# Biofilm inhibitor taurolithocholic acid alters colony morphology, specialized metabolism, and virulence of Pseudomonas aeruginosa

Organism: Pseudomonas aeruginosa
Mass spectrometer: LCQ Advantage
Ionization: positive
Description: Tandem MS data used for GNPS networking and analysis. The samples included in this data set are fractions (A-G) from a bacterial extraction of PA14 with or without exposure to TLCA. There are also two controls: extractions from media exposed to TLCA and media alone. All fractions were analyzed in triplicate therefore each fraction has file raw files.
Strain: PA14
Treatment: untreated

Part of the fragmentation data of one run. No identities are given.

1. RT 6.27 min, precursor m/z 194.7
strong (>30%): 161.6 179.6
medium (5-30%): 162.6 176.8 178.9 180.4 194.8
weak (<5%): 88.4 94.7 175.4

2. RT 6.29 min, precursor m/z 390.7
strong (>30%): 148.9 166.7 278.7 372.7
medium (5-30%): 113.9 225.7 259.5 260.4 307.1 378.0

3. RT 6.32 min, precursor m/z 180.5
strong (>30%): 148.7 162.7 166.7 180.9
medium (5-30%): 104.8 122.8 148.1 149.4

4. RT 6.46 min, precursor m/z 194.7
strong (>30%): 161.5 162.7 179.6
medium (5-30%): 125.1 148.7 157.9 166.9 175.9 176.8 192.9

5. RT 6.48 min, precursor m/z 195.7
strong (>30%): 163.6 181.4
medium (5-30%): 112.8 132.6 161.8 176.7 178.8
weak (<5%): 162.6 166.3 180.7

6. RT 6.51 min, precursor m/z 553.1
strong (>30%): 243.9 553.1
medium (5-30%): 240.9 295.6 343.1 380.0 406.3 472.4 484.3 500.2

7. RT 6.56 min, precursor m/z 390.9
strong (>30%): 148.9 166.6 278.6
medium (5-30%): 112.6 162.8 180.5 260.7 298.8 337.9 344.9

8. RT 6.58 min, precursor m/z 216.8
strong (>30%): 198.8 216.8
medium (5-30%): 109.0 110.9 160.9 186.9 202.2
weak (<5%): 128.8

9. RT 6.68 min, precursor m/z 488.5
strong (>30%): 244.0 278.6 379.2 485.5
medium (5-30%): 244.6 324.3 373.9 376.6 452.1 459.7

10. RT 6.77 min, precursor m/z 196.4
strong (>30%): 163.6 181.4
medium (5-30%): 178.9 196.7
weak (<5%): 136.8 151.7 160.5 178.0 180.7 182.6

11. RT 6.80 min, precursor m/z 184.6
strong (>30%): 155.7 166.8 184.6
medium (5-30%): 82.3 106.8 109.7 110.7 140.5 152.5 154.6

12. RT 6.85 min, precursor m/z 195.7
strong (>30%): 163.6 180.8 181.5
medium (5-30%): 72.7 162.7 166.5 176.8 195.8
weak (<5%): 88.3 159.8
